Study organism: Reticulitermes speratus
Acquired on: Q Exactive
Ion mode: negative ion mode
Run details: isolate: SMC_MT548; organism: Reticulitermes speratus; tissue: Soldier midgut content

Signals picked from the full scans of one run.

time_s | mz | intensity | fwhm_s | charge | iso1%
912 | 642.2624 | 2.3e4 | 9 | - | -
912 | 380.8995 | 2.3e4 | 70 | - | -
912 | 349.8670 | 2.1e4 | 20 | - | -
912 | 652.2176 | 2.0e4 | 7 | - | -
912 | 640.2667 | 1.9e4 | 9 | - | -
912 | 444.9098 | 1.8e4 | 54 | - | -
912 | 472.9039 | 1.7e4 | 31 | - | -
912 | 417.2848 | 1.6e4 | 15 | - | -
912 | 402.9381 | 1.5e4 | 124 | - | -
912 | 410.9340 | 1.4e4 | 21 | - | -
912 | 363.9035 | 1.4e4 | 131 | - | -
914 | 316.8961 | 2.8e4 | 42 | - | -
914 | 439.8139 | 1.7e4 | 29 | - | -
914 | 348.8694 | 1.7e4 | 64 | - | -
914 | 343.8930 | 1.7e4 | 58 | - | -
914 | 330.9081 | 1.5e4 | 58 | - | -
914 | 381.8597 | 1.5e4 | 11 | - | -
914 | 337.9159 | 1.3e4 | 154 | - | -
914 | 351.8671 | 1.2e4 | 12 | - | -
914 | 294.8849 | 1.2e4 | 23 | - | -
915 | 533.8062 | 1.7e4 | 34 | - | -
915 | 346.9239 | 1.6e4 | 29 | - | -
919 | 326.8520 | 1.4e4 | 50 | - | -
919 | 374.8951 | 1.4e4 | 20 | - | -
920 | 488.8783 | 2.0e4 | 96 | - | -
920 | 501.8578 | 1.9e4 | 21 | - | -
920 | 392.8692 | 1.7e4 | 84 | - | -
922 | 420.8910 | 1.6e4 | 34 | - | -
922 | 296.8994 | 1.5e4 | 122 | - | -
922 | 452.8461 | 1.3e4 | 26 | - | -
922 | 369.9213 | 1.3e4 | 64 | - | -
923 | 523.8488 | 1.9e4 | 17 | - | -
923 | 300.0045 | 1.4e4 | 23 | - | -
923 | 299.9601 | 1.4e4 | 17 | - | -
923 | 382.8849 | 1.3e4 | 39 | - | -
925 | 469.7796 | 2.0e4 | 20 | - | -
925 | 376.8905 | 1.6e4 | 84 | - | -
925 | 547.1536 | 1.2e4 | 21 | - | -
926 | 409.3064 | 2.1e4 | 6 | - | -
926 | 321.9040 | 2.0e4 | 17 | - | -
926 | 409.8671 | 1.4e4 | 11 | - | -
928 | 521.8108 | 2.0e4 | 52 | - | -
928 | 294.9144 | 1.7e4 | 84 | - | -
928 | 393.8412 | 1.2e4 | 26 | - | -
930 | 340.9064 | 2.2e4 | 35 | - | -
930 | 248.9809 | 1.9e4 | 23 | - | -
932 | 294.9536 | 1.5e4 | 205 | - | -
932 | 573.7892 | 1.3e4 | 21 | - | -
932 | 341.8798 | 1.2e4 | 12 | - | -
932 | 338.9160 | 1.2e4 | 31 | - | -
934 | 445.8315 | 1.6e4 | 64 | - | -
934 | 324.9078 | 1.5e4 | 33 | - | -
934 | 400.9084 | 1.5e4 | 77 | - | -
934 | 257.9929 | 1.4e4 | 63 | - | -
934 | 342.8243 | 1.4e4 | 28 | - | -
934 | 253.9184 | 1.4e4 | 82 | - | -
935 | 424.9096 | 1.3e4 | 13 | - | -
935 | 246.9259 | 1.2e4 | 85 | - | -
937 | 254.9261 | 2.8e4 | 41 | - | -
937 | 751.4029 | 1.6e4 | 11 | - | -
937 | 311.8513 | 1.4e4 | 32 | - | -
937 | 357.0607 | 1.3e4 | 16 | - | -
937 | 268.9721 | 1.2e4 | 56 | - | -
939 | 407.8465 | 1.3e4 | 17 | - | -
940 | 630.3773 | 1.8e4 | 44 | - | -
940 | 409.8667 | 1.6e4 | 19 | - | -
940 | 457.8347 | 1.5e4 | 17 | - | -
940 | 374.8950 | 1.5e4 | 32 | - | -
940 | 279.8565 | 1.5e4 | 16 | - | -
940 | 343.1237 | 1.5e4 | 51 | - | -
940 | 472.9044 | 1.3e4 | 26 | - | -
940 | 231.8706 | 1.3e4 | 84 | - | -
940 | 417.2852 | 1.2e4 | 23 | - | -
941 | 437.8134 | 1.5e4 | 53 | - | -
941 | 325.8534 | 1.4e4 | 92 | - | -
941 | 348.8694 | 1.3e4 | 15 | - | -
943 | 434.1642 | 1.3e4 | 18 | - | -
943 | 410.9343 | 1.3e4 | 37 | - | -
944 | 348.9839 | 2.1e4 | 14 | - | -
944 | 337.9520 | 1.7e4 | 59 | - | -
944 | 585.8192 | 1.6e4 | 37 | - | -
944 | 322.9134 | 1.4e4 | 27 | - | -
944 | 410.8119 | 1.3e4 | 19 | - | -
946 | 310.8799 | 1.8e4 | 62 | - | -
946 | 358.8192 | 1.4e4 | 51 | - | -
946 | 530.8660 | 1.3e4 | 25 | - | -
946 | 349.9441 | 1.2e4 | 20 | - | -
946 | 401.8821 | 1.2e4 | 12 | - | -
948 | 424.8675 | 2.2e4 | 49 | - | -
948 | 310.8572 | 1.7e4 | 119 | - | -
948 | 430.8844 | 1.6e4 | 20 | - | -
950 | 485.8390 | 1.7e4 | 43 | - | -
950 | 382.9394 | 1.3e4 | 16 | - | -
950 | 492.8045 | 1.2e4 | 17 | - | -
952 | 469.7798 | 1.5e4 | 33 | - | -
954 | 234.9121 | 1.7e4 | 46 | - | -
954 | 308.9268 | 1.5e4 | 62 | - | -
954 | 309.9207 | 1.4e4 | 23 | - | -
954 | 325.8621 | 1.4e4 | 57 | - | -
954 | 338.9162 | 1.2e4 | 14 | - | -
